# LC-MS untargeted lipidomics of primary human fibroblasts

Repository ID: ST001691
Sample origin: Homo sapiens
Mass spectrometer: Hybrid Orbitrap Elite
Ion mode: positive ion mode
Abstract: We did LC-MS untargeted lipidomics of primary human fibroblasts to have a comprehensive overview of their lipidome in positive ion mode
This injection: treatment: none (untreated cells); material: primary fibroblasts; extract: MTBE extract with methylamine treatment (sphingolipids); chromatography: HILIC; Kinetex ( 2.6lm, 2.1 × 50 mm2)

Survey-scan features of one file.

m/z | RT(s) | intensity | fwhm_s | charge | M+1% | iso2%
411.369 | 210 | 1.6e4 | 4 | - | - | -
359.306 | 210 | 1.4e4 | 4 | - | - | -
492.416 | 210 | 1.4e4 | 5 | - | - | -
511.396 | 210 | 1.4e4 | 7 | - | - | -
283.098 | 210 | 1.2e4 | 44 | - | - | -
267.218 | 210 | 1.1e4 | 8 | - | - | -
374.291 | 210 | 1.0e4 | 7 | - | - | -
371.290 | 210 | 1.0e4 | 9 | - | - | -
422.349 | 210 | 9.6e3 | 6 | - | - | -
452.394 | 210 | 8.0e3 | 17 | - | - | -
406.343 | 210 | 7.8e3 | 3 | - | - | -
241.177 | 210 | 7.5e3 | 3 | - | - | -
208.181 | 210 | 6.5e3 | 5 | - | - | -
521.450 | 210 | 5.7e3 | 9 | - | - | -
226.192 | 210 | 5.3e3 | 3 | - | - | -
387.058 | 210 | 4.2e3 | 7 | - | - | -
378.348 | 211 | 2.3e4 | 10 | - | - | -
305.103 | 211 | 2.2e4 | 4 | - | - | -
319.119 | 211 | 1.4e4 | 5 | - | - | -
353.280 | 211 | 1.3e4 | 15 | - | - | -
396.358 | 211 | 1.3e4 | 7 | - | - | -
435.406 | 211 | 1.1e4 | 3 | - | - | -
217.051 | 211 | 9.6e3 | 7 | - | - | -
321.117 | 211 | 6.9e3 | 9 | - | - | -
408.333 | 212 | 2.4e4 | 5 | - | - | -
227.162 | 212 | 1.7e4 | 5 | - | - | -
379.351 | 212 | 1.1e4 | 9 | - | - | -
333.290 | 212 | 1.0e4 | 7 | - | - | -
526.432 | 212 | 1.0e4 | 14 | - | - | -
433.390 | 212 | 5.5e3 | 5 | - | - | -
388.306 | 212 | 5.2e3 | 5 | - | - | -
394.354 | 213 | 1.8e4 | 3 | - | - | -
347.306 | 213 | 1.6e4 | 6 | - | - | -
391.318 | 213 | 7.3e3 | 5 | - | - | -
351.312 | 213 | 6.7e3 | 5 | - | - | -
551.489 | 213 | 6.7e3 | 9 | - | - | -
237.170 | 213 | 5.1e3 | 6 | - | - | -
628.499 | 213 | 4.7e3 | 5 | - | - | -
667.643 | 213 | 4.6e3 | 10 | - | - | -
663.453 | 213 | 4.2e3 | 4 | - | - | -
268.238 | 213 | 1.7e4 | 3 | - | - | -
216.031 | 213 | 1.2e4 | 3 | - | - | -
434.385 | 213 | 1.1e4 | 9 | - | - | -
942.637 | 213 | 1.0e4 | 11 | 1 | 46 | -
277.910 | 213 | 7.4e3 | 7 | - | - | -
533.479 | 213 | 5.7e3 | 8 | - | - | -
992.746 | 213 | 5.7e3 | 7 | - | - | -
366.275 | 213 | 5.7e3 | 9 | - | - | -
424.363 | 213 | 4.6e3 | 6 | - | - | -
235.055 | 214 | 1.6e4 | 4 | - | - | -
378.323 | 214 | 1.3e4 | 4 | - | - | -
420.370 | 214 | 9.8e3 | 7 | - | - | -
382.337 | 214 | 9.2e3 | 4 | - | - | -
530.468 | 214 | 7.9e3 | 3 | - | - | -
420.333 | 214 | 6.4e3 | 7 | - | - | -
338.342 | 214 | 5.4e3 | 5 | - | - | -
516.452 | 215 | 2.4e4 | 4 | 1 | 42 | -
864.626 | 215 | 2.2e4 | 4 | 1 | 34 | -
346.285 | 215 | 1.0e4 | 4 | - | - | -
519.463 | 215 | 9.7e3 | 6 | - | - | -
212.151 | 215 | 8.5e3 | 4 | - | - | -
892.658 | 215 | 6.9e3 | 10 | - | - | -
305.248 | 215 | 6.1e3 | 7 | - | - | -
397.317 | 215 | 5.5e3 | 7 | - | - | -
240.181 | 215 | 5.1e3 | 6 | - | - | -
200.148 | 215 | 5.1e3 | 7 | - | - | -
279.232 | 215 | 5.0e3 | 6 | - | - | -
401.066 | 216 | 2.0e4 | 5 | - | - | -
437.385 | 216 | 1.7e4 | 4 | - | - | -
602.537 | 216 | 1.2e4 | 7 | - | - | -
308.259 | 216 | 1.0e4 | 4 | - | - | -
604.552 | 216 | 9.1e3 | 10 | - | - | -
346.222 | 216 | 9.1e3 | 6 | - | - | -
259.098 | 216 | 8.3e3 | 14 | - | - | -
369.384 | 216 | 6.9e3 | 12 | - | - | -
430.301 | 216 | 6.5e3 | 12 | - | - | -
444.317 | 216 | 6.5e3 | 4 | - | - | -
365.291 | 216 | 5.0e3 | 7 | - | - | -
313.285 | 217 | 1.6e4 | 8 | - | - | -
240.207 | 217 | 1.4e4 | 4 | - | - | -
358.315 | 217 | 1.3e4 | 8 | - | - | -
308.270 | 217 | 1.2e4 | 13 | - | - | -
320.270 | 217 | 9.1e3 | 7 | - | - | -
383.340 | 217 | 8.4e3 | 5 | - | - | -
391.307 | 217 | 8.3e3 | 6 | - | - | -
423.369 | 218 | 1.5e4 | 5 | - | - | -
367.343 | 218 | 1.5e4 | 5 | - | - | -
590.536 | 218 | 1.4e4 | 6 | 1 | 49 | -
398.338 | 218 | 8.7e3 | 12 | - | - | -
406.318 | 218 | 8.6e3 | 9 | - | - | -
378.312 | 218 | 8.3e3 | 14 | - | - | -
330.254 | 218 | 7.1e3 | 3 | - | - | -
349.283 | 218 | 6.8e3 | 8 | - | - | -
722.528 | 218 | 6.1e3 | 8 | - | - | -
936.684 | 218 | 6.0e3 | 7 | - | - | -
386.275 | 218 | 4.0e3 | 6 | - | - | -
470.350 | 218 | 2.3e4 | 3 | - | - | -
588.521 | 218 | 2.2e4 | 5 | 1 | 42 | -
422.385 | 218 | 1.9e4 | 5 | - | - | -
337.285 | 218 | 1.7e4 | 8 | - | - | -
922.668 | 218 | 1.6e4 | 4 | 1 | 71 | -
392.302 | 218 | 1.6e4 | 5 | - | - | -
217.107 | 218 | 8.4e3 | 5 | - | - | -
441.332 | 218 | 5.8e3 | 10 | - | - | -
477.358 | 218 | 4.3e3 | 7 | - | - | -
365.277 | 219 | 1.2e4 | 7 | - | - | -
908.652 | 219 | 1.2e4 | 6 | - | - | -
463.343 | 219 | 9.9e3 | 6 | - | - | -
369.311 | 219 | 8.5e3 | 6 | - | - | -
306.254 | 219 | 6.8e3 | 4 | - | - | -
307.275 | 219 | 6.1e3 | 6 | - | - | -
442.400 | 219 | 6.0e3 | 7 | - | - | -
255.159 | 219 | 5.7e3 | 8 | - | - | -
388.394 | 219 | 4.4e3 | 19 | - | - | -
576.521 | 220 | 2.0e4 | 6 | 1 | 48 | -
449.327 | 220 | 1.9e4 | 3 | - | - | -
401.349 | 220 | 1.9e4 | 4 | - | - | -
395.346 | 220 | 8.7e3 | 17 | - | - | -
217.191 | 220 | 8.3e3 | 4 | - | - | -
311.269 | 220 | 7.4e3 | 7 | - | - | -
986.663 | 220 | 7.1e3 | 7 | - | - | -
788.602 | 220 | 6.5e3 | 6 | - | - | -
502.348 | 220 | 6.4e3 | 8 | - | - | -
1008.741 | 220 | 6.3e3 | 6 | - | - | -
338.317 | 220 | 5.3e3 | 4 | - | - | -
492.405 | 220 | 5.3e3 | 6 | - | - | -
237.170 | 220 | 5.0e3 | 6 | - | - | -
396.314 | 220 | 4.8e3 | 16 | - | - | -
880.621 | 221 | 2.3e4 | 3 | - | - | -
228.190 | 221 | 2.1e4 | 3 | - | - | -
382.306 | 221 | 1.9e4 | 4 | - | - | -
560.489 | 221 | 1.5e4 | 8 | 1 | 57 | -
401.066 | 221 | 1.5e4 | 5 | - | - | -
370.306 | 221 | 1.3e4 | 9 | - | - | -
252.207 | 221 | 1.2e4 | 7 | - | - | -
360.170 | 221 | 1.2e4 | 35 | - | - | -
321.254 | 221 | 1.2e4 | 7 | - | - | -
409.354 | 221 | 1.2e4 | 8 | - | - | -
317.192 | 221 | 1.1e4 | 6 | - | - | -
504.452 | 221 | 1.0e4 | 4 | - | - | -
491.432 | 221 | 8.9e3 | 7 | - | - | -
382.353 | 221 | 7.7e3 | 9 | - | - | -
356.327 | 221 | 5.4e3 | 5 | - | - | -
492.364 | 222 | 1.6e4 | 3 | - | - | -
966.694 | 222 | 1.5e4 | 4 | - | - | -
562.505 | 222 | 1.5e4 | 4 | - | - | -
395.338 | 222 | 1.4e4 | 7 | - | - | -
292.227 | 222 | 1.2e4 | 10 | - | - | -
553.243 | 222 | 1.0e4 | 6 | - | - | -
485.356 | 222 | 9.7e3 | 7 | - | - | -
266.223 | 222 | 9.6e3 | 7 | - | - | -
512.217 | 222 | 8.6e3 | 4 | - | - | -
524.361 | 222 | 8.2e3 | 7 | - | - | -
832.628 | 222 | 5.7e3 | 4 | - | - | -
329.280 | 222 | 5.7e3 | 3 | - | - | -
310.259 | 222 | 5.3e3 | 30 | - | - | -
760.571 | 222 | 5.0e3 | 7 | - | - | -
301.285 | 222 | 4.7e3 | 8 | - | - | -
571.429 | 222 | 1.6e4 | 5 | - | - | -
490.436 | 222 | 1.0e4 | 7 | - | - | -
549.416 | 222 | 9.3e3 | 6 | 2 | 79 | -
289.274 | 222 | 7.9e3 | 13 | - | - | -
345.311 | 222 | 7.3e3 | 12 | - | - | -
535.458 | 222 | 4.9e3 | 7 | - | - | -
548.489 | 223 | 1.1e4 | 7 | - | - | -
366.262 | 223 | 8.3e3 | 6 | - | - | -
449.385 | 223 | 7.8e3 | 9 | - | - | -
327.898 | 223 | 7.7e3 | 14 | - | - | -
521.384 | 223 | 7.0e3 | 7 | - | - | -
1124.825 | 223 | 6.9e3 | 4 | - | - | -
292.238 | 223 | 6.0e3 | 4 | - | - | -
332.331 | 223 | 5.2e3 | 7 | - | - | -
389.269 | 223 | 4.8e3 | 12 | - | - | -
291.243 | 223 | 4.7e3 | 10 | - | - | -
212.176 | 223 | 4.7e3 | 6 | - | - | -
528.390 | 223 | 3.1e3 | 4 | - | - | -
514.377 | 224 | 2.3e4 | 3 | - | - | -
764.549 | 224 | 1.9e4 | 3 | - | - | -
330.009 | 224 | 6.3e3 | 8 | - | - | -
235.000 | 224 | 4.5e3 | 9 | - | - | -
593.442 | 225 | 2.0e4 | 4 | 2 | 62 | -
374.160 | 225 | 1.6e4 | 5 | - | - | -
303.243 | 225 | 1.3e4 | 5 | - | - | -
876.654 | 225 | 8.7e3 | 6 | - | - | -
476.421 | 225 | 8.4e3 | 4 | - | - | -
579.426 | 225 | 7.1e3 | 5 | - | - | -
546.374 | 225 | 6.8e3 | 3 | - | - | -
379.332 | 225 | 6.4e3 | 5 | - | - | -
228.196 | 225 | 6.2e3 | 15 | - | - | -
350.326 | 225 | 5.1e3 | 7 | - | - | -
227.212 | 226 | 1.3e4 | 5 | - | - | -
493.353 | 226 | 1.3e4 | 3 | - | - | -
848.623 | 226 | 9.7e3 | 4 | - | - | -
423.380 | 226 | 6.7e3 | 6 | - | - | -
684.203 | 226 | 6.3e3 | 11 | - | - | -
566.427 | 227 | 2.2e4 | 10 | - | - | -
615.455 | 227 | 1.9e4 | 4 | 2 | 82 | -
435.369 | 227 | 1.5e4 | 5 | - | - | -
377.328 | 227 | 1.5e4 | 4 | - | - | -
624.481 | 227 | 8.7e3 | 13 | - | - | -
